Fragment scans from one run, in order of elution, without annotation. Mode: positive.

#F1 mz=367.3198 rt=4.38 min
88.1125:100 89.1153:39 110.0615:4 280.0953:4 297.3259:3 322.3143:9 349.3253:8 367.3246:70

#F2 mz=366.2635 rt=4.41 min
88.1130:100 279.0912:3 348.3267:7 366.2650:33

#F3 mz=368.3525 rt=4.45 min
55.0579:5 88.1117:62 89.1158:27 98.0941:3 112.1139:6 199.9638:20 199.9756:9 284.2988:10 310.3441:60 312.3182:9 312.3326:4 323.2979:6 323.3155:6 350.3367:33 350.3763:100 351.2477:10 360.6722:7

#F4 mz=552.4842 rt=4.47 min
59.0618:3 89.0615:4 177.1122:2 214.8948:3 270.3242:3 284.3324:7 298.3502:2 414.3396:4 428.9814:2 476.2118:2 476.2450:9 494.2428:12 494.4583:7 535.4564:31 535.4749:13 535.5101:3 550.7116:2 552.4875:100

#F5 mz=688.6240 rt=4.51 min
270.3156:25 280.1605:3 298.3463:100 391.2853:3 392.2849:4 393.2922:3 688.6212:85

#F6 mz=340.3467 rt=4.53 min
254.2841:100 270.3135:4 280.3010:10 284.2935:4 298.3081:54 323.3260:5

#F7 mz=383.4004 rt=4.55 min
81.0753:8 104.0705:2 104.9955:3 110.0637:2 183.1783:2 270.3069:6 282.1415:3 301.1421:100 338.3426:8 365.3428:10 366.3485:3

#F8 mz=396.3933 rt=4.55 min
59.0624:72 270.3253:2 271.3201:2 338.3368:3 338.3463:3 354.3348:2 361.3542:2 378.3848:7 379.3703:2 396.3915:100

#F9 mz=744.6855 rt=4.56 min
270.3158:61 271.3186:56 272.3221:16 326.3423:9 354.4097:100 727.5379:3

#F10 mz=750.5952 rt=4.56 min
184.0698:2 413.2691:100 750.6028:22

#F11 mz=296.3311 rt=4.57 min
121.0285:3 149.0231:100 205.0849:19 279.1571:23 296.3311:19

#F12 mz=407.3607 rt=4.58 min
59.0692:4 142.0802:2 149.1282:2 280.2970:2 301.1364:2 348.3343:4 407.3613:100

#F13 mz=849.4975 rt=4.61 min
293.2244:4 311.2465:10 385.2746:100 489.2531:3 495.2968:8 496.3076:2 571.2872:6 572.4862:2 664.6247:5 831.4701:2 831.4994:19 831.5314:8 832.5925:3

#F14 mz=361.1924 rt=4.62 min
57.0762:1 93.0743:1 95.0882:1 149.1402:1 155.0226:5 163.0774:4 164.0744:1 240.9935:3 249.0696:38 301.1363:7 301.1609:1 302.1447:2 305.1285:33 320.2871:2 320.2990:5 344.3129:4 361.1921:100

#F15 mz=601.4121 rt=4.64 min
87.0580:37 129.1024:100 454.3802:3

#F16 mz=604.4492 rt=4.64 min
86.0958:3 132.1388:36 149.0220:7 205.0852:6 279.1490:2 279.1659:3 326.2973:3 326.3400:100 604.4498:67

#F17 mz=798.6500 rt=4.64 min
149.0246:5 184.0744:2 279.1633:5 326.2817:5 326.3428:64 326.3898:3 361.1969:6 391.2866:32 417.2487:4 417.2679:4 473.3017:6 473.3250:17 618.6151:1 780.5553:6 798.6579:100

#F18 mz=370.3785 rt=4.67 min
59.0623:81 282.3220:6 312.3255:36 352.3892:7 353.3316:4 370.3777:100

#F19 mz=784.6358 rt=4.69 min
184.0747:3 339.3036:4 361.1967:12 393.2875:3 394.3029:6 414.2644:4 417.2503:28 473.3163:100 784.6314:65

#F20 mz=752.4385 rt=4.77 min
88.1107:1 132.1366:33 177.1210:2 184.0667:2 184.0808:4 227.2040:2 413.2687:29 441.3037:16 474.4063:6 735.5182:13 752.4468:100

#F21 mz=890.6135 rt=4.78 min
270.3155:66 718.4844:5 736.5023:2 803.5441:1 830.7679:2 890.6201:100

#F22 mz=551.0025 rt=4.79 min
58.0661:3 140.1391:7 494.9308:5 549.2540:5 551.0029:100

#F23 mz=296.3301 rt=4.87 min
121.0283:3 149.0230:100 205.0855:19 279.1582:22 296.3307:17

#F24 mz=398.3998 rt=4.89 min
114.0898:10 280.2998:12 282.3021:6 282.3152:40 284.3051:6 296.3377:8 310.3068:4 312.3215:8 321.3192:12 338.3421:55 342.3389:93 356.3583:7 366.3588:6 366.3818:11 380.3422:11 380.3698:9 381.3692:66 398.3949:100

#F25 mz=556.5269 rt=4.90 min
133.0843:2 269.1098:2 283.2606:27 371.2120:2 371.2386:3 413.2533:4 515.3198:2 538.4724:1 554.7862:3 556.5300:100

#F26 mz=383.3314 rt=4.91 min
57.0743:1 59.0640:1 81.0715:1 145.1085:1 149.1325:1 163.1537:1 171.1115:1 247.2331:1 299.3164:1 301.1418:34 323.2319:1 338.3395:3 338.9925:1 365.3217:1 365.3590:2 383.3303:100

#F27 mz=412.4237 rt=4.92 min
59.0617:22 88.1152:5 125.0977:6 284.2936:26 323.3334:4 324.3100:7 338.3771:100 354.3730:51 377.3583:3 380.3445:3 394.3897:11 394.4272:14 394.4455:8 395.3055:6 395.3540:8 395.3891:87

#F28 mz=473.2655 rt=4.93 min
59.0655:12 249.0705:15 300.3392:6 301.1389:5 301.3299:9 305.1312:33 361.1946:35 413.2450:5 413.2728:32 414.2793:3 415.2652:3 417.2293:5 417.2523:26 417.2740:4 420.3892:3 441.3623:3 456.4173:5 473.2716:100

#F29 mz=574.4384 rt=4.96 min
88.1122:15 149.0212:5 205.0855:4 279.1588:10 296.1891:1 296.3301:3 300.3257:1 367.3464:1 443.3595:1 444.3707:4 556.4315:1 574.4382:100

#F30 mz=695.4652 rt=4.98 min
71.0604:4 300.3278:7 301.3312:3 303.3308:3 396.4077:6 407.2570:3 579.5212:7 579.5308:2 580.5376:100

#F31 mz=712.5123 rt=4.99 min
88.1112:6 88.1196:2 300.3131:8 322.3379:3 322.3620:2 434.3963:3 630.4216:3 630.4730:2 677.5381:4 695.5577:1 712.5104:100

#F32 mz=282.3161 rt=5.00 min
111.0796:1 121.0378:2 149.0228:17 150.0243:31 151.0289:24 152.0312:29 153.1038:2 172.1685:2 180.9774:11 181.1036:1 197.0973:3 208.0910:9 219.0848:14 222.0000:2 222.1146:1 247.1229:4 265.1615:10 282.3140:100

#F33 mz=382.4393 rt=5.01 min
57.0761:1 59.0618:1 71.0865:1 102.1297:2 105.0678:1 186.2225:1 199.9581:1 214.2601:1 246.2295:3 281.1708:1 298.3165:1 312.3224:1 340.3519:1 347.2229:1 364.3578:3 364.3996:2 365.2771:1 382.4402:100

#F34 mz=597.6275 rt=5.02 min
59.0642:2 298.3110:100 300.3268:44

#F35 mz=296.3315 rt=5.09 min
121.0265:3 149.0226:100 205.0853:17 279.1566:18 296.3305:23

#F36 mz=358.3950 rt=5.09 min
58.0670:3 254.2832:16 256.3002:32 256.9679:4 272.2944:31 339.2905:2 340.3224:4 340.3793:100 341.0911:24 341.1989:2 341.3579:15

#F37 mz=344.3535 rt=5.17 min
98.9833:6 152.0600:7 153.0661:4 174.9923:11 215.0270:10 229.0998:3 233.0379:3 251.0056:9 277.2184:4 282.3153:14 284.3290:7 303.1434:16 327.0043:8 327.0801:79 327.1744:2 327.1964:4 327.3397:5 344.3530:100

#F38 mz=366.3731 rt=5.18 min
88.1130:100 279.0909:3 284.3014:2 366.3739:18

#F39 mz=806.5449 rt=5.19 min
184.0711:8 250.2623:2 262.2500:9 337.2757:2 413.2737:4 415.2660:2 528.5059:3 528.5340:3 546.5281:11 564.5193:3 621.5301:3 650.4438:3 661.4559:4 661.4883:2 708.5765:64 726.5290:3 726.5937:17 806.5518:100

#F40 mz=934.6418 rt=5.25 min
415.1731:3 471.2400:5 527.3006:12 563.2225:4 581.2405:5 583.3563:2 619.2805:3 637.3038:7 675.3459:4 675.3700:1 693.3643:13 731.3959:3 731.4310:4 749.4269:21 805.4844:4 805.5098:2 861.5360:2 934.6405:100

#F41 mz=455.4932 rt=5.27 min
88.1121:32 284.2960:11 368.3893:100 412.9557:2 413.2634:4 414.2655:43 455.4953:44

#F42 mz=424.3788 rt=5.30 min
59.0681:2 113.0569:3 133.0893:2 141.1292:5 239.1441:4 282.3161:18 282.3290:3 312.3188:2 364.3908:25 364.4213:3 366.3761:5 382.3719:7 389.3658:2 406.4055:9 406.4308:3 407.3391:3 407.3901:5 424.3762:100

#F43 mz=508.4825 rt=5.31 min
59.0615:10 59.0681:4 88.1132:30 118.0855:10 118.1245:22 191.1049:16 238.1411:12 282.3148:32 312.3226:12 312.3628:100 367.2776:13 448.3239:19 450.4573:19 490.3843:24 490.3928:10 491.2981:25 491.3122:25 491.4314:36

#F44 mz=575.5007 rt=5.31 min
59.0609:1 67.0568:1 149.0231:9 150.0258:5 205.0836:7 206.0897:4 279.1566:16 280.1607:14 296.3192:1 297.1830:2 297.3301:3 312.3583:3 312.3749:1 515.3530:2 575.5029:100

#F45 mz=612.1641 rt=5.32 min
207.0291:16 223.0581:18 223.0673:10 223.0744:3 266.9952:10 281.0479:57 297.0807:44 297.1119:3 299.0613:9 355.0712:85 355.1130:3 371.1100:13 373.0706:7 373.0987:2 487.0712:4 552.4236:3 595.1344:23 612.1667:100

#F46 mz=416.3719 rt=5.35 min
88.1161:16 111.0434:25 115.0694:4 115.0793:2 125.1332:2 129.0488:11 129.0594:4 143.0655:15 255.1909:21 367.3156:31 367.3472:16 399.2505:8 399.3163:6 399.3429:100 399.3690:38

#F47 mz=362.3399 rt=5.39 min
59.0642:1 113.0940:2 185.1175:2 199.1308:5 225.1500:1 253.2368:9 277.2231:6 295.2202:5 302.1487:2 309.2393:9 327.2528:13 327.2834:5 345.2688:18 345.3164:4 362.3408:100

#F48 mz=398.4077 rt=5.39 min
59.0636:32 282.3163:69 312.3705:12 340.3531:33 356.3528:80 366.3628:14 380.3547:53 380.4004:10 380.4227:18 381.3802:13 398.4065:100

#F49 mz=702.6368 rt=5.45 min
184.0725:6 312.3622:100 702.6381:37

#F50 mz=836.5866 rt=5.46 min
469.3416:3 650.5217:3 651.5298:100 778.5350:24

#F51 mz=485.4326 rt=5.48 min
59.0614:15 132.1382:19 132.1532:5 426.4313:3 427.4211:9 467.4723:7 468.4040:1 468.4346:4 485.4298:100

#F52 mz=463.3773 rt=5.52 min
121.1012:8 123.1218:12 149.0380:14 165.0891:100 193.0838:16 193.0949:16 211.0882:33 211.1073:5 338.3385:34 430.0934:50 446.1203:32

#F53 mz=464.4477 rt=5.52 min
74.0966:35 88.1106:3 111.0930:25 141.1672:4 149.0236:38 165.0832:4 167.0326:6 193.0865:4 264.2684:42 307.1861:11 354.3719:3 429.3682:10 446.4185:14 446.4498:6 447.3489:54 447.4038:4 447.4187:18 464.4416:100

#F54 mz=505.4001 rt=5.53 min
59.0628:16 392.2824:3 505.4053:100

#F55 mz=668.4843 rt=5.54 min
301.1421:100 312.3612:10 313.3680:4 314.3734:10 320.2859:13 326.3806:6 354.3733:6 354.3813:4 390.3327:50 524.4857:5

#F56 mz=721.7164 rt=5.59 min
184.0715:100 185.0744:25 186.0787:12 282.3169:7 326.3402:7 354.3721:32 368.3499:92 368.4264:34 382.4038:5 606.5501:8 703.5712:7

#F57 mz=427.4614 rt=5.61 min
71.0875:7 74.0976:13 88.1131:40 97.0686:5 121.0968:12 139.1138:15 181.0897:4 185.1164:100 203.1274:15 283.3114:11 297.2454:18 315.2502:23 326.3395:17 354.3742:26 383.1788:5 410.3427:36 410.3989:22 427.4610:28

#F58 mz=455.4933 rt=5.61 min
59.0627:4 60.0846:3 88.1106:13 101.1054:4 102.1280:32 237.2286:2 283.2805:4 301.1438:2 325.3673:17 354.3730:87 368.3690:4 382.3970:5 413.2617:16 414.2706:100 438.4366:6 455.4925:39

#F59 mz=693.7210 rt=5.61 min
184.0734:32 185.0774:5 312.3647:4 326.3317:2 340.3600:3 354.3712:100 368.3415:2 382.4022:4 414.2669:6 415.2744:7 578.5277:10 676.5216:3 693.7131:10

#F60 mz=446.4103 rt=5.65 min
59.0623:76 88.1106:54 186.1227:53 187.1227:26 405.3118:26 428.3729:13 428.3911:67 429.3354:80 429.3798:100

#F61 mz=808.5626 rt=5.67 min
184.0734:9 207.9953:1 264.2692:8 341.1265:1 530.5312:5 537.3517:1 548.5420:11 566.5476:2 621.4402:2 623.4998:4 649.4565:2 650.4379:2 650.4619:1 666.4256:1 710.5923:49 728.6049:16 790.5249:1 808.5710:100

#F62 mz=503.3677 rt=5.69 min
121.0949:1 140.1447:1 298.3427:10 301.1382:1 360.2151:1 503.3748:100

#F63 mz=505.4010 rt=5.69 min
59.0618:21 300.3562:1 447.4144:13 505.4022:100

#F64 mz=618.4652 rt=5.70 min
88.1121:17 298.3497:5 339.3812:2 475.2950:1 531.3959:2 562.4087:14 583.4787:1 583.4976:2 601.3972:1 618.4724:100

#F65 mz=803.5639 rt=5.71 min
219.1727:8 220.1769:6 221.1784:4 412.4266:6 413.2662:64 489.2198:4 614.5173:6 619.4702:16 620.4753:100 743.4664:7 743.4863:5 744.4667:96

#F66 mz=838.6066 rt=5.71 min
184.0719:8 578.5245:9 653.5468:5 696.5078:4 697.5108:36 780.5554:100 838.6017:34

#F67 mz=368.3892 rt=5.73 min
57.0737:1 60.0856:1 71.0868:1 88.1120:3 89.1165:1 199.9620:1 282.3172:9 308.3253:1 312.3228:1 323.3257:7 326.3437:7 351.2421:1 368.3918:100

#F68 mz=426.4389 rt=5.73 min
59.0624:18 95.0838:2 127.1433:1 298.3402:14 324.3695:2 352.3518:7 352.3703:7 366.3613:3 366.3832:16 370.3648:49 373.3846:4 391.3090:9 394.3863:9 408.4130:9 409.4085:50 426.4391:100

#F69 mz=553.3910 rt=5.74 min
256.1591:1 263.1905:1 298.3462:6 313.1805:16 313.2029:1 313.2676:1 339.2823:1 535.5095:2 553.3898:100

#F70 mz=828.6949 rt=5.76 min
298.3451:100 645.4947:5 769.4660:8

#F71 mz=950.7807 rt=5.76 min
298.3466:100 611.4886:5 695.5106:3 832.5644:6 950.7793:71

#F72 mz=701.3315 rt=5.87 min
184.0725:12 575.5057:100 575.5718:2

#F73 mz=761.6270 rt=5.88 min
184.0731:25 576.5104:3 577.5171:2 620.5416:3 703.5743:100

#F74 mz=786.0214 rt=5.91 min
86.1004:7 184.0734:100 185.0788:23 186.0773:22 244.0476:6 262.0518:46 263.0576:17 488.4249:5 601.5179:53 786.0184:12

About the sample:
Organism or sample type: Mus musculus
This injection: treatment: high-fat diet plus streptozotocin; time: 16 weeks of age; strain: C57BL/6; material: dorsal root ganglia
Project: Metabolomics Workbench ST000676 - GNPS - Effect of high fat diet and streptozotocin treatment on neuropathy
